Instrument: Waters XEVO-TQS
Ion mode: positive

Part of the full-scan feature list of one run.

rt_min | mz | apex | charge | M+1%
18.72 | 136.360 | 6.5e7 | - | -
18.72 | 137.256 | 1.2e7 | - | -
18.72 | 136.872 | 1.1e7 | - | -
18.72 | 150.125 | 9.4e6 | - | -
18.72 | 136.616 | 6.2e6 | - | -
18.78 | 137.064 | 1.2e7 | - | -
18.78 | 136.808 | 1.1e7 | - | -
18.78 | 132.134 | 1.1e7 | - | -
18.78 | 136.936 | 1.1e7 | - | -
18.83 | 135.911 | 1.0e8 | - | -
18.83 | 135.847 | 9.4e7 | - | -
18.83 | 135.591 | 4.2e7 | - | -
18.83 | 136.424 | 3.5e7 | - | -
18.83 | 137.000 | 1.1e7 | - | -
18.83 | 136.744 | 9.2e6 | - | -
18.83 | 131.750 | 7.9e6 | - | -
18.83 | 149.804 | 7.5e6 | - | -
18.83 | 149.740 | 7.2e6 | - | -
18.83 | 150.317 | 7.1e6 | - | -
18.83 | 60.043 | 6.4e6 | - | -
18.88 | 136.040 | 1.1e8 | - | -
18.88 | 135.975 | 1.1e8 | - | -
18.88 | 135.719 | 8.0e7 | - | -
18.88 | 137.128 | 1.2e7 | - | -
18.88 | 132.326 | 1.0e7 | - | -
18.88 | 132.262 | 9.1e6 | - | -
18.88 | 137.384 | 6.5e6 | - | -
18.88 | 124.643 | 5.4e6 | - | -
18.93 | 136.296 | 8.7e7 | - | -
18.93 | 136.680 | 7.7e6 | - | -
18.93 | 346.342 | 6.9e6 | - | -
18.93 | 192.059 | 5.8e6 | - | -
19.04 | 136.232 | 1.0e8 | - | -
19.04 | 149.676 | 6.1e6 | - | -
19.04 | 346.470 | 5.7e6 | - | -
19.04 | 346.406 | 5.4e6 | - | -
19.04 | 60.171 | 5.3e6 | - | -
19.09 | 124.131 | 1.8e7 | - | -
19.09 | 136.488 | 1.4e7 | - | -
19.09 | 135.527 | 1.3e7 | - | -
19.09 | 132.198 | 1.1e7 | - | -
19.09 | 137.320 | 9.7e6 | - | -
19.09 | 124.707 | 7.7e6 | - | -
19.09 | 274.836 | 5.5e6 | - | -
19.09 | 224.005 | 5.4e6 | - | -
19.09 | 185.208 | 5.4e6 | - | -
19.14 | 242.890 | 6.3e6 | - | -
19.14 | 125.988 | 6.0e6 | - | -
19.20 | 137.192 | 9.4e6 | - | -
19.20 | 226.437 | 5.7e6 | - | -
19.20 | 59.979 | 5.5e6 | - | -
19.25 | 345.702 | 6.5e6 | - | -
19.25 | 279.381 | 6.5e6 | - | -
19.30 | 345.958 | 7.5e6 | - | -
19.30 | 278.933 | 7.5e6 | - | -
19.30 | 209.856 | 5.4e6 | - | -
19.36 | 312.478 | 7.9e6 | - | -
19.41 | 278.677 | 6.4e6 | - | -
19.41 | 59.914 | 6.1e6 | - | -
19.46 | 345.894 | 7.5e6 | - | -
19.46 | 166.834 | 5.2e6 | - | -
19.51 | 125.028 | 1.1e7 | - | -
19.51 | 243.211 | 6.1e6 | - | -
19.51 | 114.144 | 5.6e6 | - | -
19.57 | 124.964 | 9.8e6 | - | -
19.57 | 346.150 | 7.1e6 | - | -
19.57 | 192.251 | 6.4e6 | - | -
19.62 | 275.092 | 5.9e6 | - | -
19.62 | 126.308 | 5.4e6 | - | -
19.67 | 123.747 | 1.3e7 | - | -
19.67 | 121.954 | 9.5e6 | - | -
19.67 | 193.083 | 5.8e6 | - | -
19.72 | 124.003 | 1.8e7 | - | -
19.72 | 125.348 | 8.3e6 | - | -
19.72 | 346.278 | 6.6e6 | - | -
19.72 | 206.975 | 5.3e6 | - | -
19.83 | 345.766 | 6.6e6 | - | -
19.88 | 346.086 | 8.0e6 | - | -
19.88 | 345.830 | 6.4e6 | - | -
19.94 | 209.920 | 5.8e6 | - | -
19.94 | 167.282 | 5.3e6 | - | -
19.99 | 125.220 | 9.6e6 | - | -
19.99 | 243.082 | 7.1e6 | - | -
19.99 | 275.156 | 5.9e6 | - | -
19.99 | 274.964 | 5.6e6 | - | -
19.99 | 98.202 | 5.4e6 | - | -
19.99 | 126.052 | 5.4e6 | - | -
20.04 | 124.900 | 9.6e6 | - | -
20.04 | 242.762 | 5.3e6 | - | -
20.09 | 125.092 | 1.1e7 | - | -
20.09 | 243.018 | 6.3e6 | - | -
20.09 | 210.240 | 5.8e6 | - | -
20.15 | 274.900 | 6.9e6 | - | -
20.15 | 275.028 | 6.5e6 | - | -
20.15 | 60.107 | 5.3e6 | - | -
20.20 | 123.875 | 1.6e7 | - | -
20.20 | 125.284 | 9.5e6 | - | -
20.20 | 122.339 | 7.5e6 | - | -
20.25 | 125.156 | 1.1e7 | - | -
20.25 | 243.147 | 6.9e6 | - | -
